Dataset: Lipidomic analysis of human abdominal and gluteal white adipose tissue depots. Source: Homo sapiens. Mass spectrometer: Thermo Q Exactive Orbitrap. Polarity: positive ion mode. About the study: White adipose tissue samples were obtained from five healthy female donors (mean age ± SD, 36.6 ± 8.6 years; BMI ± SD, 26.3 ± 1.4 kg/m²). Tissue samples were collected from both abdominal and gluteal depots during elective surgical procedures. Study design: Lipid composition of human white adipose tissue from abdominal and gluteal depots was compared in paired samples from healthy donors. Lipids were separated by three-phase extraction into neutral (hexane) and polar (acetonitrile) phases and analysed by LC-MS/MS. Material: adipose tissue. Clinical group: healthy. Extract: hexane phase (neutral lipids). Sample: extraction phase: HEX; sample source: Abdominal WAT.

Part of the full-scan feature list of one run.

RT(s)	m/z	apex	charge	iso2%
174	690.4588	1.5e5	-	-
174	514.8791	7.5e4	-	-
174	508.1900	7.4e4	-	-
174	384.3116	6.0e4	-	-
177	463.1318	1.8e5	-	-
177	480.1585	1.1e5	-	-
177	386.2902	7.6e4	-	-
177	371.1020	6.7e4	-	-
177	297.0830	5.5e4	-	-
177	445.1211	5.2e4	-	-
177	663.4548	4.8e4	-	-
177	448.8385	4.5e4	-	-
177	698.5940	4.4e4	-	-
177	342.2278	4.2e4	-	-
177	509.8759	3.8e4	-	-
179	570.4585	4.3e5	1	-
179	544.3862	1.3e5	-	-
179	825.7741	3.9e4	-	-
182	604.4435	2.7e5	-	-
182	323.2223	1.6e5	-	-
182	536.8922	7.2e4	-	-
182	492.8665	6.3e4	-	-
182	427.2463	5.8e4	-	-
182	287.1490	4.8e4	-	-
182	901.8063	4.2e4	-	-
185	358.3686	5.3e5	1	10
185	333.3005	1.8e5	-	-
185	500.3596	1.4e5	-	-
185	356.3893	6.3e4	-	-
185	377.3104	6.2e4	-	-
185	331.3406	5.6e4	-	-
185	557.4459	4.5e4	-	-
185	373.2757	4.4e4	-	-
185	482.8566	4.3e4	-	-
185	299.3509	4.3e4	-	-
185	499.8466	3.9e4	-	-
187	526.4326	5.0e5	1	-
187	560.4170	4.8e5	1	-
187	289.2743	1.2e5	-	-
187	411.1728	1.2e5	-	-
